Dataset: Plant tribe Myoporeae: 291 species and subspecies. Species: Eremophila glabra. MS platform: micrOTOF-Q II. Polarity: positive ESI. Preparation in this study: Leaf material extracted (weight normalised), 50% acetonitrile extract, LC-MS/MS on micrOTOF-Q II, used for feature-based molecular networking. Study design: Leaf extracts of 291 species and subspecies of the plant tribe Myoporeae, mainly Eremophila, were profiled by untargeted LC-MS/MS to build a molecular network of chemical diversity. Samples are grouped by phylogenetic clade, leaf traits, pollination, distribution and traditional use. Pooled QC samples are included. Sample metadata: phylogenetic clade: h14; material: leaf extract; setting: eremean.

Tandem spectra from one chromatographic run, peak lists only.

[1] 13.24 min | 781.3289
dominant (>30%): 331.154 / 271.133 | intermediate (10-30%): 391.178 / 373.167 / 332.160 / 313.145 / 272.137 | minor (<10%): 392.181 / 374.170 / 349.163 / 273.145 / 253.121 / 227.144

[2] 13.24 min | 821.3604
dominant (>30%): 803.368 / 431.206 / 419.174 / 414.197 / 413.195 / 401.162 / 393.225 / 375.218 / 373.163 / 371.181 / 359.152 / 343.192 / 331.155 / 297.174 / 271.131 | intermediate (10-30%): 389.187 / 317.135 / 309.173

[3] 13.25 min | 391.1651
dominant (>30%): 271.133 / 227.142 | intermediate (10-30%): 313.143 / 272.135 / 253.123 / 243.140 / 229.084 / 228.149 / 219.137 / 215.071 / 203.070 / 185.095 | minor (<10%): 331.153 / 225.127 / 201.129 / 191.069 / 171.079 / 95.050

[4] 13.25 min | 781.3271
dominant (>30%): 331.156 / 271.134 | intermediate (10-30%): 391.176 / 373.164 / 332.158 / 313.146 / 272.136 | minor (<10%): 392.184 / 391.235 / 374.166 / 349.167 / 314.149 / 243.140 / 227.145

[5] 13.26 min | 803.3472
dominant (>30%): 785.354 / 743.339 / 725.327 / 359.150 / 355.191 / 317.141 | intermediate (10-30%): 684.329 / 683.315 / 666.321 / 665.314 / 471.238 / 415.212 / 397.200 / 313.177 / 299.129 / 297.178 / 271.133 / 245.079

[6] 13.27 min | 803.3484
dominant (>30%): 725.330 / 415.217 / 359.150 / 355.190 | intermediate (10-30%): 786.346 / 785.345 / 744.354 / 743.330 / 726.340 / 707.331 / 684.326 / 683.321 / 665.309 / 356.194 / 317.142 / 313.184 / 271.133 / 245.086

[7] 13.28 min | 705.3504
dominant (>30%): 315.198 / 191.071 | intermediate (10-30%): 297.185 / 271.133 / 245.112 / 205.084 / 192.076 | minor (<10%): 331.158 / 316.199 / 313.141 / 259.132 / 231.103 / 229.119 / 219.106 / 217.085 / 203.071 / 177.054 / 111.118

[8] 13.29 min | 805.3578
dominant (>30%): 415.211 / 359.150 / 355.189 / 317.137 | intermediate (10-30%): 665.308 / 397.201 / 356.196 / 313.173 / 299.129 / 295.166 / 271.128 / 245.079 | minor (<10%): 786.362 / 743.375 / 726.344 / 416.222 / 373.207 / 257.116

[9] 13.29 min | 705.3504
dominant (>30%): 315.198 / 191.071 | intermediate (10-30%): 297.186 / 271.133 / 205.087 | minor (<10%): 669.339 / 373.163 / 331.152 / 316.200 / 313.140 / 272.137 / 259.135 / 245.119 / 231.102 / 217.086 / 203.072 / 192.075 / 111.117

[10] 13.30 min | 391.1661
dominant (>30%): 271.133 / 227.143 | intermediate (10-30%): 313.143 / 272.137 / 253.125 / 243.138 / 229.120 / 229.084 / 228.148 / 225.129 / 215.070 / 203.073 / 185.097 / 171.082 | minor (<10%): 376.265 / 331.157 / 314.150 / 191.072

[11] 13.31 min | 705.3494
dominant (>30%): 315.196 / 191.071 | intermediate (10-30%): 331.154 / 297.185 / 271.134 / 259.132 / 205.087 / 192.075 | minor (<10%): 316.197 / 313.146 / 273.148 / 272.135 / 245.119 / 231.101 / 217.088 / 203.069 / 189.053 / 177.054

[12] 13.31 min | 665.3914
dominant (>30%): 333.204 / 315.197 / 203.070 / 191.070 / 189.055 | intermediate (10-30%): 316.200 / 259.133 / 245.118 / 205.088 / 177.056 | minor (<10%): 334.213 / 297.185 / 231.103 / 217.082 / 204.074 / 190.062 / 145.067 / 111.116

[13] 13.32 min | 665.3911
dominant (>30%): 333.203 / 315.196 / 203.070 / 191.072 / 189.056 | intermediate (10-30%): 334.212 / 316.201 / 259.133 / 245.118 / 231.101 / 205.085 / 177.054 | minor (<10%): 297.182 / 217.088 / 204.073 / 190.058 / 145.065 / 125.131

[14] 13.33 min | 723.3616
dominant (>30%): 331.155 / 271.133 | intermediate (10-30%): 373.169 / 332.158 / 313.141 / 272.135 | minor (<10%): 391.172 / 374.166 / 349.162 / 315.196 / 314.147 / 297.185 / 253.121 / 243.134 / 227.145 / 205.086 / 203.066 / 191.074

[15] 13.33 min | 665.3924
dominant (>30%): 333.209 / 315.197 / 203.070 / 189.056 | intermediate (10-30%): 316.198 / 259.134 / 245.118 / 231.099 / 205.088 / 191.071 | minor (<10%): 334.211 / 297.183 / 217.087 / 204.074 / 190.058 / 177.055 / 145.064 / 125.132

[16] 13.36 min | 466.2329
dominant (>30%): 355.189 / 317.138 / 313.180 / 299.126 / 295.167 / 271.134 / 257.118 / 253.124 / 245.080 / 227.143 / 203.071 | intermediate (10-30%): 259.132 / 245.114 / 243.105 / 241.121 / 215.073 / 213.127 / 191.070

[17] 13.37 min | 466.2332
dominant (>30%): 355.193 / 317.140 / 313.179 / 299.128 / 295.168 / 271.134 / 259.132 / 257.119 / 253.122 / 245.082 / 227.143 / 203.072 | intermediate (10-30%): 243.102 / 241.122 / 229.088 / 215.073 / 213.129 / 191.073

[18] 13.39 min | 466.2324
dominant (>30%): 355.191 / 317.139 / 313.180 / 299.127 / 295.169 / 271.134 / 257.117 / 253.123 / 245.083 / 243.102 / 227.143 / 203.070 | intermediate (10-30%): 259.131 / 241.124 / 229.087 / 213.130 / 191.073 / 123.118

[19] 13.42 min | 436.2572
dominant (>30%): 281.191 | intermediate (10-30%): 341.212 / 282.194 | minor (<10%): 342.225 / 341.260 / 299.203

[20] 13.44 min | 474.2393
dominant (>30%): 474.242 | intermediate (10-30%): 432.239 / 430.290 / 430.221 / 412.204 / 295.176 | minor (<10%): 433.257 / 414.265 / 355.198 / 313.180 / 312.203 / 310.184 / 287.121 / 285.159 / 257.109 / 245.086 / 203.069 / 191.074

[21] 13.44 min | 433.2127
dominant (>30%): 373.204 / 355.186 / 313.181 / 281.190 / 271.134 / 269.192 / 253.124 | intermediate (10-30%): 415.213 / 314.185 / 295.173 / 272.144 / 243.099 / 228.146 / 227.139 / 215.069 / 213.123 / 191.071 / 95.085

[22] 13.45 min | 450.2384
dominant (>30%): 433.223 / 415.214 / 373.203 / 355.190 / 313.180 / 269.190 | intermediate (10-30%): 374.203 / 356.193 / 314.181 / 295.170 / 271.137 | minor (<10%): 434.229 / 416.217 / 315.180 / 257.121 / 255.137 / 245.114 / 189.101

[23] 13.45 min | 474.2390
dominant (>30%): 432.237 / 355.197 / 313.181 / 295.167 / 257.116 / 245.083 / 243.103 / 203.070 / 109.101 | intermediate (10-30%): 430.222 / 415.218 / 414.221 / 314.176 / 271.104 / 225.125 / 215.072 / 213.130 / 159.078

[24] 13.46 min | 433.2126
dominant (>30%): 373.201 / 355.191 / 313.180 | intermediate (10-30%): 415.209 / 374.210 / 356.194 / 331.189 / 314.185 / 295.170 / 281.194 / 272.134 / 271.131 / 269.191 / 257.117 / 255.141 / 227.140 / 217.090 / 205.088

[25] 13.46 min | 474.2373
dominant (>30%): 432.238 / 414.235 / 355.192 / 314.180 / 313.177 / 295.168 / 257.117 / 245.080 / 203.068 | intermediate (10-30%): 456.242 / 433.297 / 312.195 / 299.129 / 296.177 / 243.100 / 205.118 / 201.051 / 100.075

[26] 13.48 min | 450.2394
dominant (>30%): 433.222 / 415.211 / 373.202 / 355.190 / 313.181 | intermediate (10-30%): 374.209 / 356.195 / 331.189 / 314.183 / 295.171 / 271.133 / 269.190 / 257.118 | minor (<10%): 434.224 / 416.214 / 255.138 / 217.087 / 213.127

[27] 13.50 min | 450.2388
dominant (>30%): 433.221 / 415.213 / 373.201 / 355.190 / 313.181 | intermediate (10-30%): 374.207 / 356.194 / 314.184 / 295.167 / 271.133 / 269.188 / 257.119 | minor (<10%): 434.229 / 416.217 / 331.192 / 255.139 / 217.085 / 213.126

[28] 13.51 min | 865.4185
dominant (>30%): 433.221 / 415.210 / 373.200 | intermediate (10-30%): 434.229 / 416.213 / 391.214 / 359.155 / 355.185 / 313.180 | minor (<10%): 848.473 / 847.527 / 847.432 / 435.227 / 432.193 / 417.217 / 415.318 / 374.210 / 127.120

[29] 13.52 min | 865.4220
dominant (>30%): 434.225 / 433.220 / 415.212 / 373.200 | intermediate (10-30%): 416.223 / 392.211 / 391.206 / 374.206 / 355.191 / 317.136 / 313.176 | minor (<10%): 848.421 / 847.542 / 847.441 / 435.220 / 433.322 / 356.190 / 285.151

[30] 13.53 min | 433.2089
dominant (>30%): 373.200 / 355.190 / 313.178 | intermediate (10-30%): 415.211 / 374.203 / 356.191 / 331.190 / 314.184 / 295.171 / 271.135 / 269.190 / 257.115 / 255.135 | minor (<10%): 391.199 / 227.138 / 217.083 / 213.130 / 187.077

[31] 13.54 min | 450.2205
dominant (>30%): 433.222 / 415.214 / 373.203 / 355.190 / 313.180 / 269.187 | intermediate (10-30%): 434.228 / 416.218 / 374.202 / 356.194 / 331.187 / 314.184 / 295.169 / 271.130 / 257.116 | minor (<10%): 391.211 / 255.137 / 213.125

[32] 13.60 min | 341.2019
dominant (>30%): 281.190 | intermediate (10-30%): 282.191 / 239.149 / 211.113 | minor (<10%): 299.205 / 283.190 / 283.154 / 253.163 / 240.151 / 238.143 / 226.135 / 225.124 / 212.111 / 183.100 / 69.069 / 69.037

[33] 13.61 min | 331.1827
dominant (>30%): 329.102 / 315.082 / 314.082 / 297.072 / 296.070 / 268.075 | intermediate (10-30%): 331.185 / 313.182 / 298.074 / 269.075 / 229.086 / 109.100 | minor (<10%): 316.077 / 243.103 / 205.085 / 201.129 / 159.086 / 69.072

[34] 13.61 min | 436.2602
dominant (>30%): 282.192 / 281.189 | intermediate (10-30%): 299.215 / 239.143 / 225.127 / 213.123 | minor (<10%): 300.204 / 283.187 / 282.034 / 281.311 / 271.176 / 231.140 / 226.130 / 214.127 / 211.106 / 199.111 / 194.153 / 191.103

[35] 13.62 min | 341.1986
dominant (>30%): 281.191 | intermediate (10-30%): 282.194 / 239.144 | minor (<10%): 299.198 / 283.198 / 281.296 / 267.176 / 254.164 / 253.157 / 240.145 / 229.074 / 225.128 / 213.137 / 212.111 / 211.162 / 211.113 / 197.093 / 157.062

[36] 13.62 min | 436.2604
dominant (>30%): 281.188 | intermediate (10-30%): 299.199 / 282.195 / 239.143 | minor (<10%): 299.250 / 297.097 / 281.311 / 253.153 / 243.162 / 239.183 / 225.136 / 214.127 / 213.124 / 211.110 / 191.101 / 187.070 / 157.097

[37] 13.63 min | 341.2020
dominant (>30%): 281.190 | intermediate (10-30%): 282.195 / 239.145 | minor (<10%): 325.136 / 299.195 / 257.069 / 254.165 / 253.158 / 245.080 / 244.067 / 240.154 / 238.140 / 231.057 / 229.120 / 225.127 / 213.125 / 211.111 / 197.093

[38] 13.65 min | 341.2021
dominant (>30%): 281.191 | intermediate (10-30%): 282.196 / 239.143 / 211.113 | minor (<10%): 300.194 / 299.203 / 282.297 / 253.157 / 245.081 / 244.070 / 240.153 / 231.068 / 227.075 / 225.131 / 213.122 / 212.113 / 95.096 / 69.073

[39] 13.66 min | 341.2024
dominant (>30%): 281.191 | intermediate (10-30%): 282.195 / 245.076 / 239.147 | minor (<10%): 299.191 / 283.211 / 279.138 / 257.089 / 253.148 / 244.068 / 240.145 / 238.137 / 231.064 / 226.138 / 225.131 / 213.095 / 211.115 / 183.086

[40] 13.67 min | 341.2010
dominant (>30%): 281.191 | intermediate (10-30%): 282.192 / 245.081 / 239.144 | minor (<10%): 325.135 / 307.130 / 299.204 / 292.103 / 279.134 / 266.157 / 253.157 / 244.083 / 243.078 / 240.149 / 227.143 / 225.130 / 211.106 / 95.087

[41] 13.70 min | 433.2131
dominant (>30%): 373.200 / 355.188 / 313.179 / 269.188 | intermediate (10-30%): 415.208 / 374.206 / 356.193 / 314.187 / 295.169 / 285.184 / 281.194 / 271.133 / 270.198 / 257.118 / 213.127 / 199.114 / 187.069 | minor (<10%): 331.191

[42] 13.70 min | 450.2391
dominant (>30%): 433.223 / 415.210 / 373.202 / 355.191 / 313.181 / 269.193 | intermediate (10-30%): 416.211 / 374.208 / 356.196 / 314.184 / 295.168 / 271.131 / 257.122 / 213.125 | minor (<10%): 270.190 / 255.137 / 243.101 / 217.087

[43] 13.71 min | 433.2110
dominant (>30%): 373.199 / 355.191 / 313.181 / 269.192 | intermediate (10-30%): 415.215 / 374.200 / 356.198 / 331.191 / 314.182 / 296.171 / 295.171 / 281.192 / 271.132 / 257.119 / 255.137 / 243.100 / 213.132 | minor (<10%): 187.077

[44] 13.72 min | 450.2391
dominant (>30%): 433.223 / 415.213 / 373.200 / 355.191 / 313.181 / 269.191 | intermediate (10-30%): 416.216 / 374.204 / 356.193 / 314.183 / 295.173 / 271.135 / 257.115 / 255.137 / 213.125 | minor (<10%): 434.226 / 331.190 / 217.087

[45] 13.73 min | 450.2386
dominant (>30%): 373.202 / 355.191 / 313.180 | intermediate (10-30%): 433.222 / 415.212 / 356.190 / 314.184 / 295.169 / 269.189 / 257.117 | minor (<10%): 391.216 / 374.205 / 271.137 / 267.175 / 245.118 / 243.098 / 217.089 / 191.065

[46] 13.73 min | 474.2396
dominant (>30%): 433.235 / 432.298 / 432.237 / 414.228 / 355.191 / 313.184 / 295.167 / 257.120 / 245.083 / 203.071 | intermediate (10-30%): 415.220 / 312.197 / 285.113 / 243.098 / 239.105 / 213.129 / 189.057 / 185.057

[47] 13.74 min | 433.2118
dominant (>30%): 373.204 / 355.190 / 313.180 / 269.189 | intermediate (10-30%): 415.211 / 356.192 / 331.190 / 314.182 / 312.167 / 311.164 / 295.169 / 271.133 / 268.180 / 267.173 / 257.116 / 255.140 / 213.125 / 187.077

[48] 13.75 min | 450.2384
dominant (>30%): 415.212 / 373.201 / 355.189 / 313.180 | intermediate (10-30%): 433.224 / 432.208 / 431.212 / 374.204 / 371.189 / 356.197 / 314.182 / 311.166 / 295.171 / 271.129 / 269.190 / 267.176 / 257.115 / 217.083

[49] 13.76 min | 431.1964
dominant (>30%): 373.202 / 371.185 / 355.190 / 353.175 / 313.181 / 311.165 / 293.153 / 269.188 / 267.174 | intermediate (10-30%): 415.216 / 331.187 / 312.164 / 295.168 / 294.158 / 283.136 / 271.137 / 268.182 / 257.115

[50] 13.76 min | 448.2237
dominant (>30%): 433.223 / 431.204 / 415.214 / 413.198 / 373.199 / 371.187 / 355.189 / 353.175 / 313.181 / 311.167 / 293.154 / 269.189 / 267.177 | intermediate (10-30%): 432.213 / 414.194 / 312.169 / 295.172 / 268.180

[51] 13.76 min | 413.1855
dominant (>30%): 313.178 / 311.166 / 269.190 / 267.174 / 213.128 | intermediate (10-30%): 373.210 / 355.185 / 331.188 / 295.177 / 293.153 / 271.133 / 268.175 / 257.117 / 251.144 / 211.113 / 199.108 / 187.078 / 159.082

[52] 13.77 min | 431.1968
dominant (>30%): 373.202 / 371.182 / 355.190 / 353.174 / 313.177 / 311.165 / 293.154 / 267.175 | intermediate (10-30%): 415.209 / 413.198 / 312.170 / 295.169 / 283.135 / 271.131 / 269.190 / 268.179 / 255.125 / 251.145

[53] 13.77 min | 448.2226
dominant (>30%): 431.205 / 413.195 / 371.184 / 355.192 / 353.173 / 313.180 / 311.164 / 267.174 | intermediate (10-30%): 433.222 / 432.215 / 415.215 / 373.202 / 312.169 / 295.169 / 293.152 / 283.132 / 269.185 / 268.178

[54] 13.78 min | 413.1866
dominant (>30%): 313.181 / 311.164 / 293.153 / 269.188 / 267.176 | intermediate (10-30%): 373.194 / 355.194 / 331.191 / 283.166 / 269.150 / 268.178 / 257.112 / 251.142 / 225.125 / 213.124 / 211.113 / 209.099 / 187.077

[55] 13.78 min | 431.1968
dominant (>30%): 371.185 / 353.174 / 313.182 / 311.166 / 293.154 / 267.174 | intermediate (10-30%): 413.200 / 373.204 / 355.190 / 312.169 / 295.172 / 294.158 / 283.132 / 269.188 / 268.179 / 253.119 / 251.139 | minor (<10%): 255.104

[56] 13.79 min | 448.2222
dominant (>30%): 431.207 / 413.194 / 373.201 / 371.188 / 353.173 / 313.181 / 311.165 / 293.154 / 267.174 | intermediate (10-30%): 433.225 / 432.215 / 415.209 / 414.199 / 355.191 / 312.170 / 283.137 / 269.190 / 268.177

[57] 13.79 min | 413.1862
dominant (>30%): 313.181 / 311.171 / 293.156 / 283.131 / 268.178 / 267.176 / 251.146 | intermediate (10-30%): 269.189 / 253.122 / 237.088 / 227.105 / 225.127 / 223.113 / 213.124 / 211.110 / 197.100 / 187.076 / 171.077

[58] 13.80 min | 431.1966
dominant (>30%): 371.185 / 353.173 / 313.181 / 311.165 / 293.155 / 267.174 | intermediate (10-30%): 413.195 / 373.205 / 355.191 / 354.181 / 312.167 / 294.153 / 283.160 / 283.138 / 269.188 / 268.179 / 253.121 / 251.146

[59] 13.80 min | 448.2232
dominant (>30%): 431.208 / 413.197 / 371.184 / 353.177 / 313.180 / 311.165 / 267.177 | intermediate (10-30%): 433.228 / 432.214 / 415.217 / 414.199 / 389.193 / 373.207 / 372.189 / 355.188 / 312.166 / 293.152 / 268.177

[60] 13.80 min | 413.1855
dominant (>30%): 313.177 / 311.163 / 267.176 / 251.145 | intermediate (10-30%): 355.192 / 295.167 / 293.155 / 283.166 / 283.129 / 269.188 / 268.179 / 257.120 / 237.095 / 225.130 / 223.107 / 211.111 / 209.094 / 199.114

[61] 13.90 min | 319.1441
dominant (>30%): 241.121 / 223.114 / 195.118 / 143.088 | intermediate (10-30%): 259.140 / 242.118 / 215.107 / 213.127 / 213.090 / 212.083 / 199.081 / 188.083 / 187.075 / 169.067 / 157.100 / 144.089 / 129.066 | minor (<10%): 226.104

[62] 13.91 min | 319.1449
dominant (>30%): 259.130 / 241.124 / 223.112 / 187.076 / 143.086 | intermediate (10-30%): 242.133 / 224.112 / 213.098 / 201.094 / 199.074 / 195.119 / 188.082 / 175.078 / 157.102 / 144.089 / 129.068 / 128.064 / 71.088

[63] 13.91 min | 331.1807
dominant (>30%): 109.102 | intermediate (10-30%): 313.194 / 261.116 / 243.101 / 229.087 / 205.085 / 187.079 / 185.096 / 159.084 / 110.104 / 81.068 | minor (<10%): 295.155 / 257.116 / 231.106 / 177.089 / 175.075 / 69.070 / 67.053

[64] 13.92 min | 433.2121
dominant (>30%): 373.203 / 355.191 / 313.178 | intermediate (10-30%): 415.215 / 391.210 / 374.204 / 356.199 / 331.189 / 314.182 / 311.172 / 295.176 / 270.191 / 269.191 / 257.115 / 255.138 / 213.128 | minor (<10%): 416.211 / 199.117

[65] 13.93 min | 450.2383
dominant (>30%): 433.222 / 415.215 / 373.200 / 355.191 / 313.181 | intermediate (10-30%): 434.219 / 416.218 / 391.210 / 374.205 / 356.197 / 331.191 / 314.182 / 295.170 / 269.191 | minor (<10%): 311.165 / 257.119 / 255.143 / 243.101

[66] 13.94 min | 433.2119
dominant (>30%): 415.215 / 373.200 / 355.191 / 313.180 / 269.191 | intermediate (10-30%): 374.205 / 356.196 / 331.193 / 314.184 / 295.170 / 271.134 / 257.115 / 255.135 | minor (<10%): 416.212 / 391.217 / 296.177 / 270.199 / 213.131

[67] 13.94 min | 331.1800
dominant (>30%): 109.101 | intermediate (10-30%): 313.186 / 229.084 / 205.086 / 187.081 / 110.103 | minor (<10%): 261.108 / 243.111 / 231.094 / 230.087 / 228.083 / 223.099 / 217.087 / 215.067 / 197.091 / 159.084 / 83.084 / 67.056

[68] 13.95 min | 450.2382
dominant (>30%): 433.222 / 415.213 / 373.204 / 355.189 / 313.182 | intermediate (10-30%): 434.222 / 416.215 / 391.215 / 374.201 / 356.199 / 314.185 / 295.173 / 269.192 | minor (<10%): 435.233 / 331.192 / 271.135 / 257.121 / 213.128

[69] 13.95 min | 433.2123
dominant (>30%): 373.203 / 355.193 / 313.181 / 269.188 | intermediate (10-30%): 415.216 / 374.201 / 356.193 / 331.195 / 314.182 / 295.170 / 271.136 / 257.114 / 213.126 | minor (<10%): 416.212 / 391.215 / 296.173 / 270.195 / 255.136

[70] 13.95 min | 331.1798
dominant (>30%): 109.101 | intermediate (10-30%): 313.177 / 243.100 / 229.090 / 217.085 / 205.087 / 159.080 / 110.108 / 67.054 | minor (<10%): 257.119 / 247.097 / 231.104 / 228.081 / 187.077 / 171.081 / 107.086 / 81.072 / 69.069

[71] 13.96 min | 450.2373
dominant (>30%): 433.222 / 415.214 / 373.200 / 355.192 / 313.181 | intermediate (10-30%): 434.225 / 416.216 / 391.206 / 374.207 / 356.198 / 314.185 / 295.166 / 269.190 | minor (<10%): 331.189 / 271.132 / 270.190 / 257.113 / 255.134

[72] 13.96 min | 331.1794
dominant (>30%): 109.101 | intermediate (10-30%): 229.087 / 205.087 / 67.054 | minor (<10%): 314.181 / 313.182 / 261.114 / 243.103 / 231.107 / 225.093 / 223.100 / 217.085 / 199.077 / 187.075 / 159.081 / 110.106 / 83.085 / 81.069

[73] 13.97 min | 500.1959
dominant (>30%): 483.201 / 482.197 / 422.180 | intermediate (10-30%): 484.191 / 208.075 | minor (<10%): 441.187 / 440.186 / 423.166 / 387.133 / 208.108 / 191.073

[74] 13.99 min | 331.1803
dominant (>30%): 109.102 | intermediate (10-30%): 313.178 / 229.086 / 205.086 / 67.054 | minor (<10%): 261.114 / 243.100 / 231.101 / 228.079 / 225.090 / 217.089 / 211.113 / 199.073 / 187.077 / 159.080 / 110.104 / 83.085 / 81.069
